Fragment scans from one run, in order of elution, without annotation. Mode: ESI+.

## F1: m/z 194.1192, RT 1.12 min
**intense, 40-100%** 107.0502	135.0470
**moderate, 10-40%** 86.9772	100.9442	118.9433	131.0024	138.9564	139.0377	143.9466	183.9384
**faint, 0-10%** 89.9434	97.0015	100.9692	101.9396	121.0660	123.9475	131.9722	134.9754	144.9556	150.9362	159.9773	164.0737	170.9167	177.1009

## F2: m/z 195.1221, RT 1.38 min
**intense, 40-100%** 135.0453
**moderate, 10-40%** 107.0470	108.0547	118.0708	133.9062	141.9694	162.9312	171.0273
**faint, 0-10%** 97.9913	101.9494	105.0400	105.9555	124.0832	128.9517	134.0172	136.9511	148.9406	150.0702	150.9871	159.9762	174.9726	195.1242

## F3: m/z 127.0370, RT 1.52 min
**intense, 40-100%** 84.9608
**moderate, 10-40%** 79.0016	97.0036
**faint, 0-10%** 89.8719	102.0153	106.9946	116.9320

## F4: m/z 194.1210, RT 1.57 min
**intense, 40-100%** 107.0491	135.0456
**moderate, 10-40%** 102.9465	102.9732	136.0458
**faint, 0-10%** 83.9503	91.0536	98.9768	100.0736	105.0735	107.9274	108.0502	116.9651	116.9953	118.9420	126.9721	126.9989	131.0034	131.9166	131.9326	134.9821	146.9470	148.0720	150.9108	152.9252	158.9674	164.9805	165.1265	166.0974	170.9395	172.9557	177.9332	178.9191	186.9353

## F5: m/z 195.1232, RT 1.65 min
**intense, 40-100%** 107.0485	135.0439
**moderate, 10-40%** 115.0088	128.0370	136.0731	137.0498	142.9624	147.0710	152.1082	177.0093
**faint, 0-10%** 78.9957	80.0494	81.9388	84.9603	85.9638	91.0554	98.9722	100.0257	114.0557	116.9319	120.9521	125.0736	149.1116	154.0740	175.9737

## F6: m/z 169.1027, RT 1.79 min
**intense, 40-100%** 84.9601
**moderate, 10-40%** 117.1537	120.9845	131.0020
**faint, 0-10%** 76.9970	88.9528	88.9691	92.0597	92.8989	95.0874	96.0174	97.9950	120.0443	121.0823	128.9849	131.0503	132.0426	144.9809	152.0677

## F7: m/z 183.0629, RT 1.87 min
**intense, 40-100%** 97.9697	113.9636
**moderate, 10-40%** 84.9602	86.9364	93.0437	100.9317	110.0532	115.9802	118.9432	128.9405	131.9755	140.9648	141.9571	156.9735	161.9660	174.9874
**faint, 0-10%** 87.9233	90.9016	90.9475	95.9354	96.9715	110.0975	112.9522	119.9638	122.9472	123.0144	130.9657	131.0033	131.9538	132.9767	147.0869	148.9741	154.9398	162.0270	170.9060	181.1406

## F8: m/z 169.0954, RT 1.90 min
**intense, 40-100%** 84.9609
**moderate, 10-40%** 102.9724
**faint, 0-10%** 83.9763	98.9778	113.1070	120.9544	125.9624	126.0226	167.0842

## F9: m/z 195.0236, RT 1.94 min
**intense, 40-100%** 135.0435
**moderate, 10-40%** 98.0612	107.0490	131.0033
**faint, 0-10%** 86.0520	91.0555	98.9833	100.9321	116.9601	122.9792	132.9784	133.9248	137.9894	141.0259	146.9722	149.9633	154.0744	155.0014	160.9127	163.0275	164.9830	169.1347	172.9889	178.1574	186.9452	188.9259

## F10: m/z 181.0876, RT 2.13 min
**intense, 40-100%** 97.9681	113.9642
**moderate, 10-40%** 84.9588	91.9544	100.9350	102.9717	118.9440	122.9527	131.9753	136.9510
**faint, 0-10%** 87.9228	91.0522	98.9730	108.0804	112.9566	126.9738	128.9411	132.9474	133.0128	134.9440	136.1017	139.9668	140.0691	156.9772	174.9778	176.9828

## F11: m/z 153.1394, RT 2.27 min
**intense, 40-100%** 153.1402
**moderate, 10-40%** 96.0807	110.0721
**faint, 0-10%** 82.0147	82.0513	85.0403	98.0844	98.0983	99.0884	113.9678	116.9319	118.9165	135.0265	138.1193	151.0172

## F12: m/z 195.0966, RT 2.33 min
**intense, 40-100%** 107.0503	135.0450
**faint, 0-10%** 82.9787	90.9477	98.0587	100.9692	101.9509	106.0736	108.9600	115.9567	134.9397	136.0506	136.0860	143.0044	144.9463	146.9769	151.1491	152.9352	154.0756	168.9195	169.0098	176.9016	188.9768

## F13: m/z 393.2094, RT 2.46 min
**intense, 40-100%** 393.2092
**moderate, 10-40%** 184.8984	205.0423
**faint, 0-10%** 115.0422	135.0098	136.0198	151.0050	173.0272	196.0340	200.9764	219.0196	223.9980	228.1120	229.0184	242.8738	245.8712	251.0021	265.0963	277.9610	279.9734	282.8609	283.0096	288.8780	289.0490	289.8412	297.9339	298.9563	305.9786	310.9605	311.9571	316.9611	318.8732	321.2211	331.2226	348.7774	367.2095

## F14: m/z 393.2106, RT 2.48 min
**intense, 40-100%** 393.2087
**faint, 0-10%** 84.9600	87.0467	120.0812	130.9768	131.0289	152.8917	178.9331	183.0466	188.9482	224.8513	231.0492	232.9332	233.9917	238.9449	248.9230	249.0130	249.9720	250.8292	250.9308	253.0775	261.8797	268.8354	274.9356	275.1180	286.9098	287.1448	291.2277	298.1271	298.9208	304.3624	318.9903	322.9123	329.8203	338.8876	355.9537

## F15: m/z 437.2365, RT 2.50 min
**intense, 40-100%** 437.2333
**moderate, 10-40%** 214.9641	288.9599
**faint, 0-10%** 88.0398	98.9779	111.0990	131.0062	135.0042	149.0161	229.1001	239.0015	240.9158	250.9253	272.9016	276.9605	278.9009	298.8721	301.0895	301.7208	302.0844	304.0550	313.0872	315.0667	317.9323	320.8669	351.9560	367.1565	377.1390	381.2245	390.8577	392.9807	396.1516	397.8755	404.8434	418.2097

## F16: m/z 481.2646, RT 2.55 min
**intense, 40-100%** 481.2605
**moderate, 10-40%** 204.9346	286.6885
**faint, 0-10%** 133.0173	170.9643	172.9536	174.0879	180.1251	190.8612	197.0024	197.1275	204.8872	210.1102	217.0215	248.9022	249.9699	292.0672	296.9421	299.0159	303.9388	303.9633	322.9391	334.0029	348.1131	349.9282	358.1457	358.3825	366.8747	376.8583	384.9566	388.8651	389.1848	407.2709	421.0200	466.3587	473.8854

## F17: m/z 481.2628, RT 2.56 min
**intense, 40-100%** 481.2620
**faint, 0-10%** 178.0617	194.0200	229.8731	232.9631	243.0532	246.9895	256.9332	264.1357	266.9162	269.0215	269.8953	270.9494	274.9407	283.8337	292.9686	299.9581	301.8314	309.3814	315.9290	330.9783	339.9601	340.9174	346.9082	349.4336	355.9420	355.9982	365.1355	371.0644	376.0578	383.1273	390.9059	409.9202	410.1329	423.1469	458.9813

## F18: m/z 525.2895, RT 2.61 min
**intense, 40-100%** 525.2872
**moderate, 10-40%** 325.9171	450.7895
**faint, 0-10%** 128.9647	155.0827	211.0955	249.9503	286.9560	289.0314	296.9855	300.0458	303.9821	310.8515	311.0706	314.8767	317.8825	334.9235	354.1652	362.3512	363.8806	370.8112	391.0673	394.8683	396.7747	409.4875	409.8529	410.9743	411.7654	421.8571	484.7868	486.9440	496.9602	501.0872	522.0898

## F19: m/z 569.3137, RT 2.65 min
**intense, 40-100%** 569.3123
**moderate, 10-40%** 244.9116	305.9502	325.1684	325.9987	337.8701	339.0124	339.4027	349.9980	356.9525	359.3535	363.9507	370.8088	385.3815	407.9461	420.2916	460.9463	461.3718	482.2356	498.8523	520.8513	527.7896	528.9528
**faint, 0-10%** 80.9477	88.0413	238.8726	302.9462	307.9818	383.6564	396.8299	430.8690	443.1301	444.8422	458.1877	467.2733	504.8671

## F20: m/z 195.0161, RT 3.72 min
**intense, 40-100%** 107.0504	135.0436
**moderate, 10-40%** 98.0577	124.1135	149.0406
**faint, 0-10%** 98.9913	102.9506	109.0722	134.0331	149.0121	156.9747	166.1009	176.0520

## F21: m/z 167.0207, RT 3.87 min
**intense, 40-100%** 84.9603
**moderate, 10-40%** 120.0824	123.0788
**faint, 0-10%** 91.0550	100.0263	102.9721	103.0551	110.0880	124.0884	125.9822	126.0851	133.9935	135.0485	138.9457	138.9912	139.1249	142.9943	144.9394

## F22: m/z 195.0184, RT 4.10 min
**intense, 40-100%** 107.0494	135.0455
**moderate, 10-40%** 108.0546
**faint, 0-10%** 80.9502	84.9606	106.0748	109.0800	110.0594	113.9636	116.9955	136.0546	140.0505	140.9531	145.0096	150.9396	154.9184	156.9617	167.0746

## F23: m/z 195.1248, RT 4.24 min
**intense, 40-100%** 135.0450
**moderate, 10-40%** 107.0485	108.0512	136.0464	170.9627
**faint, 0-10%** 98.9785	105.0674	117.9367	121.0186	132.9034	137.0176	137.9900	140.0013	154.0732	170.9406	188.0146

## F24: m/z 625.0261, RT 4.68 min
**intense, 40-100%** 622.0286
**moderate, 10-40%** 540.0067	623.0318
**faint, 0-10%** 477.9894

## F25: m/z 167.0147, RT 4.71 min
**intense, 40-100%** 84.9593
**moderate, 10-40%** 84.8663	120.0796	122.0750
**faint, 0-10%** 85.9629	100.9904	103.0523	121.0608	123.0891	124.0877	137.0393	148.0760

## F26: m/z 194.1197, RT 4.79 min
**intense, 40-100%** 135.0449
**moderate, 10-40%** 84.9607	107.0488
**faint, 0-10%** 77.0393	82.9788	97.9942	98.0610	98.9844	101.9863	103.0538	105.0680	105.9946	108.0554	115.0068	124.0495	131.0026	131.9164	131.9559	134.9451	136.9526	164.9683	170.9645	175.1523	192.0854

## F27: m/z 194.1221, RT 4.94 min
**intense, 40-100%** 107.0491	135.0442
**moderate, 10-40%** 82.9623	91.0577	93.0674	96.0445	115.9456	118.9474	136.0449	182.0855
**faint, 0-10%** 84.9599	90.9053	124.1134	130.9974	132.9270	143.9724	158.9280	164.1187	165.0582

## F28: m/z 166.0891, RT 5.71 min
**intense, 40-100%** 84.9609	103.0546
**moderate, 10-40%** 100.0288	112.9891	124.0871	125.0721	126.0785	149.0127
**faint, 0-10%** 81.9358	82.9782	109.0747	137.1037	139.0318

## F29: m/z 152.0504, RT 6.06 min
**intense, 40-100%** 84.9622	96.0790	110.0756	111.0887	115.0115	125.1085

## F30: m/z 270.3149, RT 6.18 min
**intense, 40-100%** 270.3184
**moderate, 10-40%** 186.2251	205.1321	222.1405
**faint, 0-10%** 93.0710	102.1308	132.0190	134.9997	135.0737	141.9793	148.0884	167.9596	184.2061	187.2231	208.0285	246.0970

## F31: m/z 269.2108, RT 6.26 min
**intense, 40-100%** 95.0896	105.0695	114.1281	154.0604	184.8868	213.0576	221.0573	238.9237
**moderate, 10-40%** 226.1272

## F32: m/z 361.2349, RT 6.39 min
**intense, 40-100%** 361.2380
**moderate, 10-40%** 90.9769
**faint, 0-10%** 80.9975	83.0581	156.9467	158.9674	163.1089	176.1048	184.8854	187.0683	221.1259	223.9429	225.2222	268.3054	317.2193	358.3730

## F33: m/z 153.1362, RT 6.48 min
**intense, 40-100%** 153.1396
**moderate, 10-40%** 96.0837	125.1048
**faint, 0-10%** 79.0540	80.0588	94.0654	98.0835	110.0716	111.0934	125.0690	128.0452

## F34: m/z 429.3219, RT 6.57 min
**intense, 40-100%** 429.3166
**moderate, 10-40%** 90.9772	158.9657	226.9511
**faint, 0-10%** 79.0546	121.1035	123.0797	139.0673	142.9626	161.0175	164.9222	169.0349	184.8911	199.0194	222.9152	224.9149	311.2856	312.2924	325.3366	339.3269	344.9751	365.2598	427.2112

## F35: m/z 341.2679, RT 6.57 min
**intense, 40-100%** 341.2646
**faint, 0-10%** 98.1055	153.0558	166.1629	224.0479	263.1060	277.2071	286.9927	287.1670	303.1370	326.1644

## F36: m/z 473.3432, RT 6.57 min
**intense, 40-100%** 473.3476
**moderate, 10-40%** 184.8869	259.0255	451.1173
**faint, 0-10%** 99.9887	202.0528	233.1506	251.1957	304.1239	310.8566	337.1888	377.1891	406.1074

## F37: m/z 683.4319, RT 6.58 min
**intense, 40-100%** 683.4338
**moderate, 10-40%** 216.9225	245.8697	274.9181	278.8944	320.8584	352.9070	680.4655
**faint, 0-10%** 128.9547	143.0064	283.0380	286.9905	292.9345	345.1909	345.2425	356.2693	415.8418	438.9754	446.9209	454.1671	494.1873	597.3419	610.9916	622.0870	625.3397	647.3646	680.3846

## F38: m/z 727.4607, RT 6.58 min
**intense, 40-100%** 727.4625
**moderate, 10-40%** 429.1777	480.2071
**faint, 0-10%** 90.9751	106.9659	158.9598	218.0894	226.9602	252.8775	279.0250	320.8501	320.8775	336.9329	362.8570	390.8427	391.2265	392.8176	397.1851	399.8230	406.7750	456.8322	477.1687	477.2269	480.0146	498.8150	528.9747	570.0856	587.2205	595.0793	618.0496	621.1915	679.0496	684.0108

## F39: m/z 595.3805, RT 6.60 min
**intense, 40-100%** 595.3828
**moderate, 10-40%** 200.9534	252.8815	352.9134
**faint, 0-10%** 121.0278	125.0566	140.0432	226.0724	253.8788	254.8845	260.1597	310.3009	319.2311	350.8130	352.8374	395.2050	438.2054	484.0396	502.1259	509.2861	532.2592	556.8607	590.8545	592.1038	592.1983

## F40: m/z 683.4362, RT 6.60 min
**intense, 40-100%** 683.4305
**moderate, 10-40%** 210.1611	345.2371
**faint, 0-10%** 90.9793	185.8886	200.9553	216.9230	218.9136	294.8611	362.8620	385.4597	394.9043	437.1876	479.3407	511.1955	612.9797	641.4250	647.5522	680.3987

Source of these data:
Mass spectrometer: maXis
Method: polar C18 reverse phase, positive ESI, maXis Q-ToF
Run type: blank
Dataset: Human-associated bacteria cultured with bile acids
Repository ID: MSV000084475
